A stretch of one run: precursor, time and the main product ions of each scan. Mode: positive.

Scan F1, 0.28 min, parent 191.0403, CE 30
53.0039 (4), 62.9827 (8), 92.0988 (8), 92.1043 (18), 112.9261 (5), 149.0235 (50), 150.0139 (9), 153.8836 (5), 173.0300 (18), 191.0404 (100)

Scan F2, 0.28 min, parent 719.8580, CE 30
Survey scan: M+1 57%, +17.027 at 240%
80.9486 (64), 82.9457 (26), 92.1023 (53), 98.9190 (20), 104.9930 (100), 186.9955 (73), 187.0104 (18), 244.9537 (42), 268.9978 (26), 316.1543 (17), 357.8915 (19), 552.8715 (20)

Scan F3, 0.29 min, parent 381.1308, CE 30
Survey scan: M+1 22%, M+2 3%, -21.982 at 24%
381.1309 (100)

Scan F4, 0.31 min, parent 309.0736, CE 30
62.9826 (59), 75.0693 (6), 92.1046 (10), 104.9927 (8), 128.9536 (12), 137.0210 (6), 144.9275 (100), 144.9853 (23), 226.9046 (20)

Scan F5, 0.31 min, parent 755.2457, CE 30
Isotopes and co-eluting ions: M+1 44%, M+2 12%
73.0251 (1), 92.1033 (2), 96.9223 (2), 172.0558 (1), 186.9954 (2), 262.9247 (2), 268.9992 (2), 397.1051 (100), 403.2018 (2), 604.2980 (2), 608.6552 (2)

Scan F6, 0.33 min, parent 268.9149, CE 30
104.9928 (100), 186.9120 (4), 186.9955 (6)

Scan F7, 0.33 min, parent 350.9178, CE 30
104.9928 (100), 128.9538 (3), 186.9121 (35), 186.9955 (42), 204.9228 (7), 268.9151 (10), 268.9978 (2)

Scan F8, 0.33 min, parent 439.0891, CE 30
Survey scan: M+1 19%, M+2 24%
80.9486 (3), 92.1030 (4), 96.9222 (3), 98.9198 (2), 101.9014 (2), 186.9124 (2), 260.8441 (2), 304.8332 (5), 322.8436 (3), 381.1312 (100), 381.1723 (1)

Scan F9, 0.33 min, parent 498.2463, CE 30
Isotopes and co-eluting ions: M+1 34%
92.1014 (4), 92.1063 (3), 140.0681 (3), 140.1051 (6), 276.2751 (2), 304.8349 (3), 381.1309 (100)

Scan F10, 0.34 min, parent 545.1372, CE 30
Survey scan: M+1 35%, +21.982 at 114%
92.1024 (10), 96.9227 (8), 98.9196 (10), 104.9929 (12), 113.8855 (6), 131.0085 (7), 132.8397 (6), 244.8693 (7), 381.1308 (100), 403.1128 (20)

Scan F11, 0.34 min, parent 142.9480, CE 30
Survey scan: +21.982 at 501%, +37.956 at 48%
55.0550 (1), 82.9457 (12), 83.0497 (2), 102.1281 (1), 124.9378 (100), 128.0619 (3), 142.9483 (61)

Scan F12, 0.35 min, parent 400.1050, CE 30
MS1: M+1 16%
50.9325 (6), 92.1030 (14), 229.0639 (8), 241.0195 (8), 259.8790 (9), 301.7196 (8), 344.2697 (8), 380.6942 (9), 382.1330 (15), 400.1080 (100)

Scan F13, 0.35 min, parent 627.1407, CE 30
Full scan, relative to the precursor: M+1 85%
104.9930 (100), 140.1226 (21), 183.0435 (23), 186.9955 (63), 292.8666 (21), 381.1290 (28), 403.1127 (68), 415.6629 (23)

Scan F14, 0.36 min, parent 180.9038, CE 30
62.9827 (15), 80.9483 (2), 92.1065 (2), 98.9196 (3), 98.9760 (8), 116.9862 (4), 123.0807 (3), 140.1049 (7), 180.9040 (100)

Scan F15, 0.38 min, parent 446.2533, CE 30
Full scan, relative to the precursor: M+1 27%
80.9487 (1), 88.1128 (100), 92.1017 (1), 401.2767 (1)

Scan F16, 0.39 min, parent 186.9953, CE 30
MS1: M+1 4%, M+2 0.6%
104.9928 (100)

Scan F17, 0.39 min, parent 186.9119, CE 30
104.9928 (100), 186.9121 (3)

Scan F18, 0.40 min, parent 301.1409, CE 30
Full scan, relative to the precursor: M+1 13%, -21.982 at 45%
92.1049 (15), 108.9276 (14), 136.9403 (28), 152.9472 (16), 180.9040 (100), 204.9350 (17), 230.0386 (14), 283.3248 (17), 290.9468 (14), 301.1398 (66)

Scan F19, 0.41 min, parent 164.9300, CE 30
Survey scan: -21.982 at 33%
62.9827 (26), 82.9458 (1), 92.1014 (1), 104.9926 (1), 142.0351 (1), 164.9302 (100)

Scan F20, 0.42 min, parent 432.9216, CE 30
74.0972 (1), 104.9928 (100), 186.9122 (4), 186.9955 (56), 268.9152 (5), 268.9985 (6)

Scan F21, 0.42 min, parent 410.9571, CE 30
82.9457 (46), 104.9928 (100), 109.8751 (6), 128.9539 (7), 186.9124 (31), 186.9954 (31), 211.2467 (6), 246.8680 (13), 246.9520 (8), 268.9146 (27), 406.2667 (7)

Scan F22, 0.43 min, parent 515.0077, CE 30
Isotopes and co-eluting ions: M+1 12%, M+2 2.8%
104.9928 (93), 128.9539 (2), 186.9125 (4), 186.9955 (100), 268.9156 (11), 268.9691 (2), 268.9985 (41), 350.9184 (1)

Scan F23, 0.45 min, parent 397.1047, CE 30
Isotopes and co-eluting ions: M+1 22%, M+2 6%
92.1050 (8), 119.1540 (7), 197.2488 (9), 240.3042 (8), 397.1041 (100)

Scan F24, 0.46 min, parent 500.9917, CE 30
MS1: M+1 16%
104.9928 (92), 108.8879 (10), 121.9801 (13), 163.8445 (13), 172.9801 (13), 186.9953 (100), 227.8080 (12), 268.9988 (32), 381.1325 (38)

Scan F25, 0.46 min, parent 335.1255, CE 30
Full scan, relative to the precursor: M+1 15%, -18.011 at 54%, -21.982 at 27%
92.1016 (100), 92.1068 (80), 123.0565 (82), 335.1271 (76)

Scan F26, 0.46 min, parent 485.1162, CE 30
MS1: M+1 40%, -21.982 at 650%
92.1040 (100), 129.8627 (66), 202.1400 (67), 403.1110 (79)

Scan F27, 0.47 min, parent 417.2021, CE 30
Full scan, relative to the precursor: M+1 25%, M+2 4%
59.0613 (100)

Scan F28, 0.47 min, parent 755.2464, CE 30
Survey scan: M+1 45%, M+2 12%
75.9376 (11), 92.1047 (17), 175.8838 (11), 217.0710 (12), 290.9528 (13), 359.7084 (12), 388.8095 (13), 397.1055 (100), 532.0655 (13)

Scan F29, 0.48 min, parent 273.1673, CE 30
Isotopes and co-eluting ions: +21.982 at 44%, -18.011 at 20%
67.5274 (11), 92.1045 (22), 114.7842 (10), 119.3306 (9), 273.1669 (100)

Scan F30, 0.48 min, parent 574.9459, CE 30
68.9287 (13), 83.0062 (12), 104.9928 (46), 186.9122 (33), 186.9956 (48), 201.0131 (13), 236.2683 (17), 246.9516 (22), 268.9151 (100), 333.3019 (18), 350.9199 (33)

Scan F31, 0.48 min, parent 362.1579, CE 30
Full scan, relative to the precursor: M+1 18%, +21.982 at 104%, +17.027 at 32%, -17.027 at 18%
57.0676 (30), 91.0548 (99), 92.0580 (100), 185.1059 (36), 257.8766 (33)

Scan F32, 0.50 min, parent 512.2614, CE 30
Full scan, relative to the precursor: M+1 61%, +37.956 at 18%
142.8669 (28), 381.1321 (100), 407.1450 (23), 485.3424 (25)

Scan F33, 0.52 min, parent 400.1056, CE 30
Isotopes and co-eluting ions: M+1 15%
56.1935 (56), 57.8136 (76), 109.5495 (75), 261.7184 (86), 381.0792 (83), 393.5427 (70), 400.1069 (100)

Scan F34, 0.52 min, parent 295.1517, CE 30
73.7908 (67), 88.4729 (61), 93.5187 (63), 295.1515 (100)

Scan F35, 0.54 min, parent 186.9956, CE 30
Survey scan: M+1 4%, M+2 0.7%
98.9848 (1), 104.9928 (100), 140.9953 (1), 145.0974 (3)

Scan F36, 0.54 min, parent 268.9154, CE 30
104.9928 (100), 186.9121 (4), 186.9955 (6)

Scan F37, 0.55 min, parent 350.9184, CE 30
104.9928 (100), 186.9121 (42), 186.9956 (43), 204.9221 (12), 268.9156 (11), 268.9955 (2)

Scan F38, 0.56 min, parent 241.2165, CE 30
92.1041 (27), 98.9760 (100), 107.0861 (20), 116.9863 (73), 140.0028 (23), 158.0123 (24)

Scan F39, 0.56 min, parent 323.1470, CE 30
56.9147 (65), 68.4563 (67), 69.5468 (76), 75.5247 (70), 76.0221 (82), 81.5091 (82), 88.3601 (84), 96.6036 (78), 102.5721 (83), 116.3764 (81), 231.8242 (100)

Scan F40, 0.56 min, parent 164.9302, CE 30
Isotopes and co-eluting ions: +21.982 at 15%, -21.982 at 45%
62.9827 (27), 73.1070 (1), 92.1019 (1), 101.0090 (1), 104.9931 (2), 109.1015 (1), 119.0190 (4), 123.0808 (2), 124.0244 (2), 134.0676 (1), 137.0297 (1), 142.0351 (7), 160.0460 (2), 164.9302 (100)

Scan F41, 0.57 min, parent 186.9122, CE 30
98.9846 (2), 104.9928 (100), 140.9949 (1), 145.0973 (2), 186.9119 (3)

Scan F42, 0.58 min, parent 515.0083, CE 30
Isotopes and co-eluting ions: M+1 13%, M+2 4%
68.9685 (4), 92.1026 (5), 104.9928 (85), 148.0251 (5), 153.9237 (5), 158.8255 (5), 186.9955 (100), 217.0506 (5), 268.9148 (16), 268.9987 (39), 309.0248 (4), 328.6676 (5), 376.1282 (5), 443.3846 (5)

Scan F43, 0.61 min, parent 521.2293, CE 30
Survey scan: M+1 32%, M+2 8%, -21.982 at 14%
59.0613 (100), 92.1009 (12), 99.0507 (14), 135.0682 (13), 331.6724 (11)

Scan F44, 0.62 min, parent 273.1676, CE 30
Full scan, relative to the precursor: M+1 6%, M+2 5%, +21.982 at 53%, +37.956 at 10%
67.3474 (9), 76.1378 (9), 80.3917 (10), 85.3814 (10), 92.1017 (34), 92.1069 (10), 111.5296 (11), 122.6342 (9), 138.2148 (9), 150.7142 (10), 273.1673 (100)

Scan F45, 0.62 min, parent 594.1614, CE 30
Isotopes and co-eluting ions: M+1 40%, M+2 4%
86.8824 (47), 92.1040 (100), 154.1514 (50), 270.0700 (48), 577.1295 (62)

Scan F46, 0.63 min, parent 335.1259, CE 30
60.0719 (51), 89.0758 (50), 92.1033 (98), 111.0149 (54), 224.0974 (59), 335.1252 (100)

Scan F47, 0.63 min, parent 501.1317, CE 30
51.5637 (56), 53.8235 (60), 62.7012 (74), 75.1255 (73), 89.0487 (70), 89.1711 (83), 101.5597 (78), 216.4378 (100), 371.2012 (83)

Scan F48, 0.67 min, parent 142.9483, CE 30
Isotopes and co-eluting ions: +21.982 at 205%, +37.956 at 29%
60.0817 (20), 97.0656 (16), 102.1283 (100), 124.9378 (89), 142.9483 (48)

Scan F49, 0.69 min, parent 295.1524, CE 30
61.3441 (59), 71.8154 (67), 92.1045 (71), 151.7314 (63), 160.4226 (62), 178.2797 (77), 233.2664 (69), 295.1520 (100)

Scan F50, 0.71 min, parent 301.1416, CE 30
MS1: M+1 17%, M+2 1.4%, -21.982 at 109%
180.9046 (64), 240.2315 (73), 252.7882 (50), 294.1500 (53), 301.1405 (100)

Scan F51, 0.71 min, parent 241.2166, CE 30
57.0345 (9), 64.8840 (10), 75.0348 (9), 80.1020 (9), 83.0867 (10), 92.1021 (12), 95.0862 (19), 95.9237 (9), 98.9760 (100), 102.8611 (10), 112.0747 (10), 116.9862 (78), 134.9969 (11), 140.0016 (14), 158.0128 (20), 176.9833 (11), 237.0448 (11), 241.2169 (12)

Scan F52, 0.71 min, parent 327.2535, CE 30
54.8301 (26), 65.2561 (31), 66.7145 (38), 70.7175 (27), 71.3443 (34), 74.0629 (28), 79.6442 (29), 86.4669 (32), 91.5235 (31), 98.9846 (100), 119.6498 (39), 129.1832 (35), 129.7115 (36), 141.2444 (37)

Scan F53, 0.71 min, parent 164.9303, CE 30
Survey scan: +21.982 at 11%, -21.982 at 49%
54.9532 (2), 56.0872 (2), 62.9827 (26), 95.0860 (3), 101.0089 (6), 119.0193 (13), 123.0807 (5), 124.0245 (4), 137.0297 (5), 142.0351 (27), 157.0174 (2), 160.0452 (6), 164.9302 (100)

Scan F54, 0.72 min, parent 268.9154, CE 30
83.0864 (1), 92.1015 (1), 104.9928 (100), 186.9122 (6), 186.9957 (7), 204.9233 (2)

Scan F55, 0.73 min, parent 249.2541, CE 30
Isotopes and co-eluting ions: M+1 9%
85.8984 (9), 92.1040 (9), 118.1231 (30), 132.1384 (100), 161.0956 (10)

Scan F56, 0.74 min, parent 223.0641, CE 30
84.1151 (20), 97.9364 (18), 149.0235 (100), 164.9307 (25)

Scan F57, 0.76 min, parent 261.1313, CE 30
50.9328 (13), 53.9289 (12), 92.1020 (19), 98.0606 (13), 139.0753 (15), 225.9471 (17), 235.2133 (15), 261.1314 (100)

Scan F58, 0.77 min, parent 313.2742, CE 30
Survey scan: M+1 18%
56.9562 (36), 56.9692 (39), 57.0709 (67), 82.0571 (36), 91.0549 (100), 92.1052 (75), 95.0856 (41), 104.9625 (42), 163.1056 (42), 171.2091 (39), 193.7957 (48), 207.7655 (43), 313.2733 (92)

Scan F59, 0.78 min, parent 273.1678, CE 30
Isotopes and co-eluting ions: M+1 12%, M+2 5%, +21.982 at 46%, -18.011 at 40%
53.7301 (11), 55.3377 (10), 92.1045 (14), 120.7225 (12), 129.9386 (13), 273.1665 (100)

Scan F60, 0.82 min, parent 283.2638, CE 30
57.0427 (50), 57.9825 (49), 92.1038 (100), 123.0813 (58), 255.0062 (61), 260.9194 (59)

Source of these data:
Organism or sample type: Homo sapiens
MS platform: Thermo Q Exactive Orbitrap
Extract: methanol
Strain: A375
Method: positive ion mode, C18 reversed phase
Material: melanoma cells
Run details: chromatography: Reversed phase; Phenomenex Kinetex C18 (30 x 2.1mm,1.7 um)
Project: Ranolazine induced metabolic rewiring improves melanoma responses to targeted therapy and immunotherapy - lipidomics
